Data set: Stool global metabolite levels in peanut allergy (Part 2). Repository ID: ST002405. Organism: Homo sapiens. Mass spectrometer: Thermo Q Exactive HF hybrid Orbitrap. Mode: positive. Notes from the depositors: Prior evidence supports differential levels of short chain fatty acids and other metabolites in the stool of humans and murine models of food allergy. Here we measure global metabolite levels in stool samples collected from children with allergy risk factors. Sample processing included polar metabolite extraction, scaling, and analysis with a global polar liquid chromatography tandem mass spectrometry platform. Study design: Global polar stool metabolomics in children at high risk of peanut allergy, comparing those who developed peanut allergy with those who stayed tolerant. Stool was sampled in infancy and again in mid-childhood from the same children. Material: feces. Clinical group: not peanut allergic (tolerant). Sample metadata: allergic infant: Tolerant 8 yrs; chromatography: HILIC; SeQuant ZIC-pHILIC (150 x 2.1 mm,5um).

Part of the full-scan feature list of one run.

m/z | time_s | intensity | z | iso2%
184.097 | 431 | 4.0e5 | - | -
116.071 | 431 | 3.5e5 | - | -
247.130 | 431 | 3.0e5 | - | -
287.125 | 431 | 2.5e5 | - | -
223.145 | 431 | 2.1e5 | - | -
225.147 | 431 | 1.8e5 | - | -
236.114 | 431 | 1.8e5 | - | -
125.024 | 431 | 1.7e5 | - | -
349.160 | 431 | 1.6e5 | - | -
199.108 | 431 | 1.6e5 | - | -
229.119 | 431 | 1.6e5 | - | -
323.159 | 431 | 1.5e5 | - | -
222.079 | 431 | 1.5e5 | - | -
137.075 | 433 | 8.5e5 | - | -
185.081 | 433 | 5.8e5 | - | -
72.082 | 433 | 5.7e5 | - | -
273.086 | 433 | 4.1e5 | - | -
255.133 | 433 | 3.8e5 | - | -
253.119 | 433 | 3.3e5 | - | -
155.071 | 433 | 2.9e5 | - | -
184.061 | 433 | 2.5e5 | - | -
240.123 | 433 | 2.5e5 | - | -
178.071 | 433 | 2.0e5 | - | -
200.055 | 433 | 1.9e5 | - | -
314.121 | 433 | 1.8e5 | - | -
179.082 | 433 | 1.8e5 | - | -
617.226 | 433 | 1.7e5 | - | -
191.111 | 433 | 1.5e5 | - | -
195.088 | 433 | 1.4e5 | - | -
339.157 | 433 | 1.4e5 | - | -
166.998 | 433 | 1.4e5 | - | -
112.051 | 433 | 1.4e5 | - | -
164.092 | 434 | 7.8e5 | - | -
104.071 | 434 | 5.0e5 | - | -
183.077 | 434 | 4.0e5 | - | -
477.240 | 434 | 3.9e5 | - | -
129.055 | 434 | 2.6e5 | - | -
113.060 | 434 | 2.5e5 | - | -
203.103 | 434 | 2.0e5 | - | -
148.061 | 434 | 2.0e5 | - | -
213.099 | 434 | 1.8e5 | - | -
227.129 | 434 | 1.8e5 | - | -
129.105 | 434 | 1.7e5 | - | -
225.145 | 434 | 1.6e5 | - | -
441.195 | 434 | 1.6e5 | - | -
290.124 | 434 | 1.5e5 | - | -
164.068 | 434 | 1.4e5 | - | -
349.163 | 434 | 1.4e5 | - | -
191.111 | 434 | 1.4e5 | - | -
155.046 | 436 | 5.6e5 | - | -
151.097 | 436 | 5.4e5 | - | -
234.098 | 436 | 4.4e5 | - | -
189.019 | 436 | 3.4e5 | - | -
116.071 | 436 | 3.2e5 | - | -
287.122 | 436 | 2.4e5 | - | -
279.169 | 436 | 2.3e5 | - | -
244.111 | 436 | 2.3e5 | - | -
377.193 | 436 | 2.2e5 | - | -
160.031 | 436 | 1.6e5 | - | -
302.105 | 436 | 1.5e5 | - | -
254.124 | 436 | 1.4e5 | - | -
121.032 | 437 | 4.2e5 | - | -
196.097 | 437 | 4.0e5 | - | -
97.029 | 437 | 3.0e5 | - | -
132.066 | 437 | 2.3e5 | - | -
701.287 | 437 | 1.9e5 | - | -
139.018 | 437 | 1.9e5 | - | -
173.079 | 437 | 1.8e5 | - | -
243.135 | 437 | 1.7e5 | - | -
185.093 | 437 | 1.6e5 | - | -
179.082 | 437 | 1.5e5 | - | -
253.128 | 437 | 1.4e5 | - | -
115.076 | 437 | 1.4e5 | - | -
202.071 | 437 | 1.4e5 | - | -
85.029 | 439 | 5.1e5 | - | -
199.072 | 439 | 4.1e5 | - | -
144.983 | 439 | 3.2e5 | - | -
173.092 | 439 | 2.6e5 | - | -
103.040 | 439 | 2.3e5 | - | -
133.086 | 439 | 2.2e5 | - | -
257.151 | 439 | 1.7e5 | - | -
142.050 | 439 | 1.6e5 | - | -
216.088 | 439 | 1.4e5 | - | -
303.156 | 439 | 1.4e5 | - | -
104.071 | 440 | 5.6e5 | - | -
198.077 | 440 | 4.9e5 | - | -
232.118 | 440 | 4.8e5 | - | -
246.146 | 440 | 2.9e5 | - | -
238.156 | 440 | 2.5e5 | - | -
482.196 | 440 | 2.4e5 | - | -
86.061 | 440 | 2.3e5 | - | -
177.096 | 440 | 1.5e5 | - | -
263.109 | 442 | 4.0e5 | - | -
132.129 | 442 | 3.7e5 | - | -
282.121 | 442 | 2.9e5 | - | -
279.172 | 442 | 2.6e5 | - | -
244.113 | 442 | 2.0e5 | - | -
260.112 | 442 | 2.0e5 | - | -
97.066 | 442 | 1.9e5 | - | -
112.051 | 442 | 1.9e5 | - | -
